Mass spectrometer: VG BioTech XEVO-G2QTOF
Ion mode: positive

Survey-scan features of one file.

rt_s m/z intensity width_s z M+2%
349 548.201 6.0e2 2 - -
349 158.003 5.7e2 4 - -
349 599.199 7.8e2 2 1 -
349 598.189 6.7e2 1 - -
350 649.287 3.6e2 1 - -
350 130.007 3.6e2 0 - -
350 610.272 4.6e2 1 - -
350 432.223 6.5e2 1 - -
350 610.263 6.5e2 2 - -
350 385.220 3.5e2 1 - -
350 169.085 3.3e2 1 - -
350 547.216 5.3e2 1 - -
350 747.140 4.7e2 1 1 -
350 450.232 5.1e2 2 1 -
350 1119.347 7.8e2 0 - -
350 612.151 3.6e2 1 - -
350 614.267 3.4e2 1 - -
351 591.146 3.3e2 1 - -
351 432.237 3.0e2 2 - -
351 503.212 6.4e2 4 - -
351 597.218 7.4e2 1 - -
351 749.119 5.2e2 2 - -
351 612.189 3.8e2 1 - -
351 652.193 3.4e2 2 - -
351 509.177 3.9e2 2 - -
351 749.145 3.1e2 0 - -
351 1021.361 5.1e2 1 1 -
351 1040.408 3.3e2 1 - -
351 563.199 4.6e2 1 - -
351 465.193 3.9e2 1 - -
352 1219.307 4.4e2 1 - -
352 745.135 3.5e2 4 1 -
352 563.193 7.3e2 3 - -
352 450.230 3.7e2 1 - -
352 592.168 3.0e2 1 - -
352 1022.387 7.7e2 4 - -
352 1140.389 6.0e2 1 - -
352 748.145 3.2e2 1 - -
352 1122.358 3.1e2 1 1 -
352 1218.291 5.3e2 1 - -
352 613.168 3.0e2 1 - -
352 1040.396 5.5e2 1 - -
352 1022.409 6.3e2 1 - -
353 493.184 5.5e2 3 1 -
353 613.277 5.0e2 1 1 -
353 1040.419 3.3e2 1 - -
353 449.240 3.1e2 1 - -
353 1021.414 4.3e2 1 - -
353 1217.357 3.9e2 1 - -
353 570.223 3.9e2 0 - -
353 747.131 7.1e2 4 - -
353 459.165 7.2e2 3 - -
353 749.131 4.6e2 2 1 -
353 513.210 4.7e2 1 - -
353 509.180 3.7e2 2 - -
354 749.100 3.1e2 2 - -
354 749.155 3.1e2 1 - -
354 459.173 5.2e2 1 - -
354 1140.331 4.2e2 1 - -
354 449.228 4.1e2 1 - -
354 1217.298 5.3e2 1 - -
354 528.230 3.7e2 1 - -
354 748.141 3.2e2 2 - -
354 459.163 7.4e2 1 - -
354 493.188 6.1e2 2 - -
354 1021.410 4.4e2 2 - -
354 591.154 4.4e2 2 - -
355 531.215 5.7e2 2 - -
355 749.120 4.1e2 2 - -
356 651.184 6.3e2 1 - -
356 567.225 6.3e2 2 - -
356 531.204 4.7e2 1 - -
356 1140.355 4.5e2 1 1 -
356 650.207 4.4e2 1 - -
356 485.218 4.1e2 2 - -
356 567.231 6.3e2 2 - -
356 643.385 4.2e2 1 - -
356 749.131 3.1e2 2 - -
356 1021.369 3.1e2 0 - -
356 612.174 7.3e2 1 - -
357 169.086 5.2e2 2 - -
357 909.448 4.3e2 3 1 23
357 1138.352 8.5e2 1 - -
357 512.207 5.8e2 1 - -
358 650.208 4.0e2 1 - -
358 545.186 3.5e2 1 - -
358 1137.388 4.3e2 1 - -
358 747.139 5.5e2 1 - -
359 511.213 5.7e2 1 - -
359 545.179 3.7e2 2 1 -
359 529.199 3.3e2 1 - -
359 650.197 4.4e2 1 1 -
359 662.264 3.5e2 2 - -
360 158.003 6.2e2 4 - -
360 565.199 3.4e2 2 - -
360 564.198 6.8e2 5 - -
360 163.039 3.2e2 3 - -
361 511.203 4.2e2 2 - -
361 545.174 3.0e2 2 - -
361 112.019 4.4e2 2 - -
361 545.217 3.9e2 1 - -
362 565.146 6.7e2 1 - -
362 491.157 5.4e2 1 - -
362 169.979 3.6e2 4 - -
362 112.017 5.5e2 4 - -
362 492.171 3.8e2 1 - -
362 545.226 5.4e2 2 - -
362 130.007 3.8e2 5 - -
363 565.149 7.1e2 1 - -
363 492.178 4.6e2 1 - -
364 128.950 3.4e2 3 - -
364 565.204 3.1e2 2 - -
365 130.967 3.1e2 3 - -
365 564.192 4.3e2 1 - -
365 623.188 3.4e2 1 - -
367 623.198 4.7e2 1 - -
367 563.199 4.9e2 1 - -
367 609.176 3.6e2 2 - -
368 623.206 3.8e2 1 - -
369 143.039 3.6e2 2 - -
369 609.161 3.2e2 2 - -
370 400.361 3.3e2 1 - -
371 130.007 3.8e2 5 - -
371 497.218 3.1e2 1 - -
371 110.018 3.5e2 1 - -
372 184.984 3.5e2 3 - -
373 226.179 4.9e2 1 - -
373 511.193 3.5e2 3 - -
373 130.966 3.0e2 1 - -
376 674.231 8.0e2 2 - -
376 184.987 3.1e2 2 - -
377 674.216 3.5e2 1 - -
377 130.009 4.0e2 1 - -
378 111.521 3.1e2 1 - -
378 423.289 5.8e2 3 - -
378 565.213 3.6e2 1 - -
379 130.007 4.3e2 7 - -
379 423.297 3.5e2 1 - -
379 186.957 3.3e2 1 - -
379 510.189 4.2e2 1 - -
379 110.020 4.3e2 2 - -
380 565.148 6.0e2 1 - -
380 121.100 3.8e2 1 - -
380 510.181 7.4e2 1 - -
380 545.215 3.8e2 2 - -
380 184.986 3.1e2 2 - -
380 219.180 5.3e2 1 - -
381 121.102 3.9e2 1 - -
381 510.184 6.5e2 1 - -
381 219.175 6.1e2 1 - -
381 572.252 5.6e2 1 - -
381 523.193 4.5e2 1 1 -
381 707.389 3.3e2 1 - -
381 544.224 8.6e2 1 - -
382 110.022 4.1e2 1 - -
382 544.210 4.8e2 1 - -
383 184.985 3.0e2 2 - -
383 110.019 3.4e2 1 - -
383 158.002 6.7e2 2 - -
384 153.128 4.3e2 3 - -
385 566.216 8.1e2 3 - -
385 566.209 4.8e2 1 - -
385 153.127 3.5e2 1 - -
386 110.019 3.5e2 1 - -
386 567.212 4.4e2 1 - -
387 535.241 6.6e2 1 - -
388 425.304 4.2e2 1 - -
388 554.253 3.4e2 3 - -
388 530.192 4.6e2 4 1 -
388 710.389 3.9e2 1 - -
389 407.296 5.7e2 1 - -
389 566.217 3.2e2 0 - -
389 710.373 3.0e2 1 - -
389 691.366 5.0e2 2 - -
389 407.291 3.9e2 0 - -
389 590.217 3.8e2 3 - -
389 443.310 3.9e2 1 - -
390 443.320 3.4e2 2 - -
390 425.311 3.4e2 2 - -
390 691.376 5.3e2 1 - -
390 407.300 4.6e2 1 - -
390 425.301 3.9e2 1 - -
390 407.294 5.7e2 0 - -
392 184.985 3.2e2 4 - -
392 110.020 3.9e2 1 - -
392 186.955 3.3e2 1 - -
392 158.964 5.5e2 1 - -
392 565.214 4.6e2 3 - -
392 153.125 3.1e2 1 - -
393 90.505 3.0e2 2 - -
393 110.021 3.2e2 2 - -
393 565.224 3.6e2 3 - -
395 110.021 3.3e2 1 - -
395 184.986 5.1e2 1 - -
396 90.506 3.2e2 1 - -
397 449.188 5.3e2 1 - -
397 111.521 3.0e2 1 - -
397 326.086 4.2e2 1 - -
398 325.089 8.6e2 3 - -
398 565.152 3.9e2 4 - -
398 449.199 8.8e2 3 - -
398 475.172 3.1e2 1 - -
398 304.575 3.0e2 1 - -
398 512.201 6.8e2 2 1 -
398 333.088 5.5e2 2 - -
398 556.256 3.7e2 3 - -
399 333.084 7.1e2 1 2 -
399 549.142 6.0e2 1 1 -
399 565.143 3.4e2 1 - -
399 111.520 3.5e2 1 - -
399 556.255 3.1e2 1 - -
399 158.959 5.9e2 1 - -
400 333.083 5.7e2 1 - -
400 535.238 8.8e2 3 - -
400 535.248 3.6e2 1 - -
401 467.244 5.3e2 2 - -
401 494.180 5.0e2 1 - -
401 110.020 4.6e2 1 - -
402 184.983 4.0e2 2 - -
402 528.198 3.8e2 1 - -
403 158.002 6.7e2 13 - -
404 130.008 4.2e2 1 - -
404 128.949 3.3e2 2 - -
405 130.005 3.1e2 2 - -
405 184.988 3.2e2 2 - -
407 503.217 6.7e2 3 - -
407 527.186 3.3e2 1 - -
408 139.988 3.9e2 2 - -
410 519.210 7.5e2 1 - -
410 565.208 7.2e2 1 - -
410 509.175 5.5e2 1 - -
410 271.274 3.5e2 1 - -
410 520.218 3.7e2 1 - -
411 271.273 4.3e2 1 - -
411 519.216 7.7e2 1 - -
411 509.177 7.4e2 1 - -
411 607.159 3.3e2 2 - -
411 271.276 3.0e2 2 - -
411 393.241 5.2e2 2 - -
412 421.236 6.1e2 3 - -
412 586.226 4.0e2 2 - -
412 228.194 3.1e2 1 - -
413 184.982 4.1e2 0 - -
413 520.204 3.2e2 2 - -
414 631.271 4.8e2 2 - -
414 519.212 3.2e2 1 - -
414 532.332 3.1e2 1 - -
414 283.172 3.5e2 1 - -
414 519.200 4.1e2 2 - -
415 533.230 5.0e2 2 - -
415 184.987 3.3e2 3 - -
415 441.302 3.2e2 1 - -
415 671.340 3.7e2 2 - -
415 111.521 3.1e2 2 - -
415 630.283 6.4e2 1 - -
417 184.985 3.8e2 4 - -
418 533.214 5.9e2 2 - -
418 130.004 3.1e2 1 - -
418 130.966 3.0e2 2 - -
419 90.504 3.0e2 1 - -
419 111.519 3.4e2 1 - -
419 158.154 3.5e2 2 - -
419 184.984 3.8e2 2 - -
422 184.984 4.8e2 3 - -
424 158.961 6.1e2 12 - -
424 130.007 3.3e2 2 - -
426 184.984 4.7e2 2 - -
426 130.005 3.1e2 1 - -
428 167.141 3.2e2 1 - -
428 229.194 3.5e2 1 - -
429 223.989 3.1e2 2 - -
429 128.949 3.0e2 1 - -
430 529.188 3.2e2 1 - -
431 589.215 3.5e2 2 - -
431 184.985 4.2e2 2 - -
433 158.961 6.1e2 15 - -
434 110.019 4.0e2 1 - -
434 111.521 3.4e2 1 - -
434 467.249 3.8e2 1 - -
435 130.007 3.4e2 1 - -
435 467.235 3.2e2 3 - -
436 467.251 3.4e2 3 - -
438 184.987 4.1e2 3 - -
438 139.987 3.2e2 3 - -
439 90.505 3.2e2 2 - -
440 111.521 3.3e2 2 - -
441 184.985 4.8e2 7 - -
441 169.974 3.2e2 1 - -
442 110.020 3.4e2 1 - -
443 90.504 3.2e2 2 - -
444 139.987 3.6e2 6 - -
446 130.006 3.5e2 4 - -
446 184.987 3.9e2 0 - -
447 90.506 3.9e2 3 - -
448 110.019 4.4e2 1 - -
449 512.300 7.8e2 2 - -
449 169.976 3.1e2 1 - -
449 450.235 7.8e2 4 - -
449 505.200 7.5e2 2 - -
449 130.010 3.6e2 1 - -
449 484.266 3.6e2 1 - -
450 184.986 3.6e2 2 - -
450 512.306 7.8e2 3 - -
450 158.962 5.5e2 1 - -
450 139.988 3.4e2 3 - -
451 505.200 5.9e2 1 - -
451 130.008 3.8e2 2 - -
451 177.058 4.1e2 1 - -
452 158.960 7.2e2 3 - -
452 90.506 3.2e2 2 - -
454 139.989 5.0e2 1 - -
455 158.959 4.5e2 1 - -
455 184.988 4.3e2 1 - -
455 130.007 3.9e2 5 - -
456 251.201 3.3e2 2 - -
458 158.961 5.3e2 8 - -
458 158.004 4.4e2 1 - -
460 90.506 4.0e2 1 - -
460 184.981 3.7e2 1 - -
461 184.985 4.9e2 8 - -
461 158.002 5.5e2 5 - -
462 326.089 6.5e2 1 - -
462 1021.397 4.6e2 0 - -
462 528.218 3.8e2 1 - -
463 172.170 6.8e2 3 1 -
463 1021.373 6.7e2 0 - -
463 494.189 5.0e2 1 - -
463 552.224 4.7e2 2 - -
463 308.110 3.9e2 4 - -
463 528.226 8.4e2 2 1 -
463 326.086 7.9e2 2 2 -
463 324.091 3.8e2 2 - -
464 494.187 4.6e2 2 1 -
464 110.019 3.2e2 1 - -
465 324.085 3.5e2 1 - -
465 528.221 7.8e2 1 - -
465 304.576 5.5e2 1 - -
465 529.229 3.0e2 1 - -
465 325.085 8.8e2 2 - -
465 549.138 4.1e2 1 1 -
466 494.195 3.2e2 1 - -
466 326.090 3.3e2 1 - -
466 158.005 4.2e2 1 - -
467 111.521 4.4e2 0 - -
467 130.008 3.4e2 3 - -
467 549.154 3.2e2 1 - -
467 130.050 3.1e2 2 - -
467 158.958 3.1e2 2 - -
469 90.506 3.4e2 2 - -
470 158.962 4.6e2 2 - -
470 130.008 3.5e2 6 - -
470 184.987 4.7e2 3 - -
470 90.507 4.4e2 2 - -
470 251.201 3.1e2 4 - -
471 110.019 3.2e2 3 - -
472 158.003 5.7e2 2 - -
473 158.960 4.2e2 4 - -
473 318.301 3.5e2 2 - -
473 318.305 3.9e2 1 - -
474 511.196 3.0e2 1 - -
475 110.020 3.4e2 2 - -
477 158.961 4.4e2 3 - -
478 158.000 4.6e2 1 - -
478 158.962 4.3e2 3 - -
479 112.518 3.2e2 1 - -
480 139.988 4.5e2 2 - -
482 110.019 3.7e2 1 - -
482 281.249 3.4e2 7 - -
482 90.505 3.8e2 2 - -
483 184.985 6.6e2 7 - -
483 158.961 4.8e2 6 - -
485 139.989 3.4e2 2 - -
486 158.002 4.3e2 1 - -
486 90.505 3.6e2 6 - -
486 158.004 4.3e2 0 - -
487 113.016 4.0e2 1 - -
487 90.507 3.9e2 1 - -
487 111.520 4.2e2 5 - -
489 184.984 4.4e2 1 - -
489 130.048 3.1e2 0 - -
489 387.190 4.6e2 2 - -
490 184.987 5.2e2 1 - -
490 158.003 5.6e2 4 - -
490 90.507 3.8e2 1 - -
490 113.016 3.1e2 1 - -
490 148.060 3.0e2 1 - -
490 158.960 4.2e2 1 - -
491 163.038 3.2e2 2 - -
492 184.984 5.6e2 2 - -
492 158.962 5.1e2 2 - -
493 90.504 4.1e2 1 - -
493 184.988 4.9e2 1 - -
494 110.020 4.0e2 1 - -
494 281.249 3.9e2 1 - -
494 112.520 3.5e2 1 - -
494 163.039 3.4e2 3 - -
494 158.004 3.9e2 1 - -
494 158.962 4.4e2 1 - -
494 130.051 3.2e2 1 - -
495 223.988 3.3e2 1 - -
